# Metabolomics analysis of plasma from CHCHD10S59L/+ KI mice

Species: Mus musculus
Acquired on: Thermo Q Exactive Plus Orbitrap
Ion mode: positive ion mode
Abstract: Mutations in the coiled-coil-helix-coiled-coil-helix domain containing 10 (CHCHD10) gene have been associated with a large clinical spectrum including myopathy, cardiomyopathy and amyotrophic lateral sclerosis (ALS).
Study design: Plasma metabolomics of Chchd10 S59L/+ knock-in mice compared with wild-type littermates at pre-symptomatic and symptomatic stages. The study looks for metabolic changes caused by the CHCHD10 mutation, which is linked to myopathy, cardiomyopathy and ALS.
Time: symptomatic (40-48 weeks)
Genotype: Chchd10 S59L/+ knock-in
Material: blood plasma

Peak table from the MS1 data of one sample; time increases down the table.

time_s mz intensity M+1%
75 72.045 1.9e6 -
75 308.296 1.7e6 -
75 165.164 1.6e6 -
75 312.290 1.5e6 -
75 151.148 1.3e6 -
75 132.081 9.9e5 -
75 300.254 8.6e5 -
75 300.262 8.4e5 -
75 100.113 7.0e5 -
75 128.107 2.0e6 -
75 319.285 1.8e6 -
75 281.239 1.7e6 -
75 71.086 1.5e6 -
75 328.285 1.2e6 -
75 69.069 1.0e6 -
75 138.100 9.0e5 -
75 180.139 6.5e5 -
75 682.446 1.6e6 -
75 334.215 1.4e6 -
75 179.180 1.4e6 -
75 322.275 1.1e6 -
75 167.143 1.0e6 -
75 308.259 7.5e5 -
75 174.077 6.3e5 -
76 336.312 1.1e6 -
76 334.304 1.0e6 -
76 111.117 8.6e5 -
76 327.302 8.0e5 -
76 184.142 5.2e5 -
76 253.253 2.1e6 -
76 459.279 1.8e6 -
76 249.106 1.3e6 -
76 219.211 1.2e6 -
76 342.265 1.0e6 -
76 189.164 9.2e5 -
76 593.526 8.9e5 -
76 400.234 7.9e5 -
76 572.353 6.9e5 -
76 391.343 6.2e5 -
76 207.106 6.1e5 -
76 252.079 1.6e6 -
76 591.511 1.5e6 -
76 300.290 1.5e6 -
76 157.142 1.2e6 -
76 512.417 1.2e6 -
76 408.370 1.1e6 -
76 264.234 8.4e5 -
76 149.024 6.2e5 -
76 294.128 2.0e6 -
76 146.060 1.8e6 -
76 207.058 1.7e6 -
76 235.206 1.1e6 -
76 308.280 9.0e5 -
76 59.037 6.9e5 -
76 140.107 6.7e5 -
76 151.076 6.3e5 -
76 225.222 6.2e5 -
77 607.506 1.4e6 -
77 265.217 1.3e6 -
77 151.097 1.2e6 -
77 224.201 1.1e6 -
77 605.490 1.0e6 -
77 378.162 9.5e5 -
77 265.245 7.4e5 -
77 306.243 6.7e5 -
77 437.412 5.4e5 -
77 131.090 4.6e5 -
77 326.270 1.0e6 -
77 316.226 9.7e5 -
77 224.084 7.3e5 -
77 357.239 6.8e5 -
77 269.231 6.5e5 -
77 364.251 6.0e5 -
77 319.228 5.4e5 -
77 217.123 5.4e5 -
77 422.219 4.7e5 -
77 271.228 1.3e6 -
77 158.154 8.0e5 -
77 217.196 7.3e5 -
77 308.243 5.5e5 -
77 367.213 5.2e5 -
77 280.228 2.0e6 -
77 272.259 1.9e6 -
77 253.217 1.8e6 -
77 191.180 1.6e6 -
77 256.228 1.6e6 -
77 433.380 1.3e6 -
77 236.201 1.2e6 -
77 219.175 9.5e5 -
77 322.159 8.7e5 -
77 253.144 8.0e5 -
77 324.254 7.6e5 -
77 252.233 7.1e5 -
77 424.235 6.5e5 -
77 269.268 6.1e5 -
77 508.458 5.0e5 -
77 309.207 4.8e5 -
78 498.290 2.1e6 32
78 268.264 1.8e6 -
78 480.279 1.8e6 31
78 354.302 1.7e6 -
78 298.238 1.2e6 -
78 205.159 9.0e5 -
78 172.170 8.5e5 -
78 340.250 8.3e5 -
78 329.187 8.2e5 -
78 389.198 7.0e5 -
78 347.186 6.0e5 -
78 225.186 5.1e5 -
78 368.317 1.2e6 -
78 247.206 1.2e6 -
78 251.140 1.2e6 -
78 144.983 9.3e5 -
78 209.073 8.9e5 -
78 362.167 8.7e5 -
78 307.239 8.5e5 -
78 639.496 7.7e5 -
78 224.092 7.2e5 -
78 322.239 6.7e5 -
78 272.223 6.0e5 -
78 352.249 5.9e5 -
78 405.192 5.8e5 -
78 358.260 5.2e5 -
78 508.328 5.0e5 -
78 304.192 3.9e5 -
78 258.207 8.1e5 -
78 621.485 6.5e5 -
78 466.411 5.6e5 -
78 195.123 5.6e5 -
78 146.981 5.5e5 -
79 425.412 1.9e6 37
79 251.086 1.7e6 -
79 274.181 1.6e6 -
79 244.228 1.5e6 -
79 207.123 1.5e6 -
79 217.155 1.2e6 -
79 268.191 1.1e6 -
79 285.124 1.0e6 -
79 511.412 9.1e5 -
79 342.229 8.7e5 -
79 324.135 7.6e5 -
79 355.213 7.5e5 -
79 169.086 6.7e5 -
79 231.211 5.9e5 -
79 222.186 5.5e5 -
79 348.254 5.4e5 -
79 359.328 2.0e6 34
79 344.244 1.9e6 22
79 347.223 1.4e6 -
79 390.222 1.3e6 -
79 274.217 1.2e6 -
79 313.192 1.1e6 -
79 623.501 1.0e6 53
79 221.154 6.2e5 -
79 302.176 5.6e5 -
79 307.210 5.6e5 -
79 249.186 4.9e5 -
79 452.396 1.8e6 34
79 242.176 1.5e6 -
79 214.156 1.4e6 -
79 182.986 1.1e6 -
79 197.154 9.6e5 -
79 421.380 8.3e5 -
79 290.176 8.1e5 -
79 267.196 7.8e5 -
79 443.335 7.0e5 -
79 139.988 6.2e5 -
79 267.160 5.9e5 -
79 263.202 5.7e5 -
79 260.165 5.3e5 -
79 423.396 5.2e5 -
79 252.196 5.1e5 -
79 101.060 4.8e5 -
79 309.218 4.7e5 -
79 147.085 4.2e5 -
79 281.187 4.1e5 -
79 366.227 3.6e5 -
79 263.129 3.5e5 -
79 336.252 1.5e6 -
79 278.095 1.4e6 -
79 237.124 6.9e5 -
79 238.181 6.6e5 -
79 540.235 6.0e5 -
79 298.166 5.9e5 -
79 178.100 5.8e5 -
79 279.171 5.8e5 -
79 252.160 5.5e5 -
79 194.154 4.8e5 -
79 157.123 4.4e5 -
79 243.088 4.4e5 -
79 235.133 4.4e5 -
79 289.181 4.1e5 -
79 238.100 3.9e5 -
79 188.071 3.5e5 -
79 350.210 2.9e5 -
80 421.354 1.8e6 -
80 315.135 1.7e6 -
80 208.170 9.9e5 -
80 177.047 8.0e5 -
80 207.139 6.8e5 -
